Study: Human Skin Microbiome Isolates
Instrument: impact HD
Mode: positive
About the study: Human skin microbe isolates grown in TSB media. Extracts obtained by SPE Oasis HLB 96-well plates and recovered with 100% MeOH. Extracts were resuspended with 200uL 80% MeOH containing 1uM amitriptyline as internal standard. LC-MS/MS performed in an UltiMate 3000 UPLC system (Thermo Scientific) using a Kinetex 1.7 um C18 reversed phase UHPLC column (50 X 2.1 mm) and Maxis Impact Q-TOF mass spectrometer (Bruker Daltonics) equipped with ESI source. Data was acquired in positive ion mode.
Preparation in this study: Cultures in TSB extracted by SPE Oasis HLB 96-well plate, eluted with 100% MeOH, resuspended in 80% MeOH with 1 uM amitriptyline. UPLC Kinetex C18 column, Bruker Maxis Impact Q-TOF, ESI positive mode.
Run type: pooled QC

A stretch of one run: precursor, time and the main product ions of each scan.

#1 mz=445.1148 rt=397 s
-----
- 73.012 / 34
- 147.041 / 29
- 149.020 / 82
- 167.033 / 53
- 225.026 / 78
- 324.973 / 17
- 341.007 / 41
- 342.991 / 33
- 359.019 / 100
- 360.020 / 46
-----

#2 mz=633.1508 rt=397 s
-----
- 223.047 / 6
- 284.997 / 6
- 286.995 / 4
- 299.050 / 6
- 300.050 / 4
- 301.048 / 6
- 355.060 / 7
- 356.061 / 7
- 357.059 / 13
- 633.150 / 100
-----

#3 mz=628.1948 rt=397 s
-----
- 223.046 / 58
- 225.026 / 41
- 281.038 / 20
- 284.997 / 54
- 299.049 / 63
- 300.050 / 19
- 355.060 / 100
- 356.061 / 42
- 357.060 / 24
- 359.019 / 30
-----

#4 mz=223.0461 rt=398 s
-----
- 96.907 / 11
- 151.000 / 10
- 169.014 / 20
- 190.980 / 45
- 191.982 / 14
- 192.979 / 9
- 207.013 / 43
- 208.993 / 100
- 209.993 / 17
- 210.991 / 13
-----

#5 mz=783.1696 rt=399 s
-----
- 184.051 / 7
- 194.983 / 3
- 223.044 / 4
- 225.026 / 2
- 299.047 / 2
- 355.060 / 3
- 356.063 / 3
- 357.062 / 4
- 781.194 / 2
- 783.169 / 100
-----

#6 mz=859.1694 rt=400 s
-----
- 283.007 / 30
- 284.008 / 2
- 355.053 / 2
- 357.061 / 2
- 575.504 / 2
- 577.516 / 3
- 578.516 / 2
- 603.533 / 3
- 857.196 / 2
- 859.171 / 100
-----

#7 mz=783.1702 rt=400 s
-----
- 184.053 / 4
- 194.983 / 3
- 223.047 / 3
- 224.047 / 2
- 299.048 / 2
- 355.060 / 4
- 356.063 / 2
- 357.059 / 3
- 359.023 / 3
- 783.171 / 100
-----

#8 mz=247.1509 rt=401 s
-----
- 98.029 / 6
- 107.031 / 6
- 120.053 / 11
- 124.059 / 100
- 125.060 / 5
- 148.061 / 18
- 149.065 / 3
- 153.042 / 4
- 154.048 / 6
- 165.092 / 5
-----

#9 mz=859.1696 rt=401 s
-----
- 283.006 / 15
- 284.009 / 2
- 355.061 / 1
- 356.064 / 1
- 357.056 / 1
- 360.020 / 1
- 417.032 / 1
- 577.520 / 3
- 603.529 / 2
- 859.169 / 100
-----

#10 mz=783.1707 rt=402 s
-----
- 184.052 / 3
- 223.046 / 2
- 225.029 / 2
- 299.051 / 2
- 355.060 / 4
- 356.061 / 3
- 357.061 / 3
- 431.086 / 2
- 781.196 / 2
- 783.169 / 100
-----

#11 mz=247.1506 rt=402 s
-----
- 98.030 / 6
- 107.030 / 5
- 120.052 / 16
- 124.059 / 100
- 125.061 / 4
- 148.062 / 26
- 154.051 / 9
- 165.092 / 4
-----

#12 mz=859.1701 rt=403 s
-----
- 167.034 / 1
- 283.005 / 25
- 284.008 / 2
- 359.021 / 1
- 361.012 / 1
- 577.524 / 3
- 578.524 / 3
- 603.528 / 2
- 857.193 / 2
- 859.170 / 100
-----
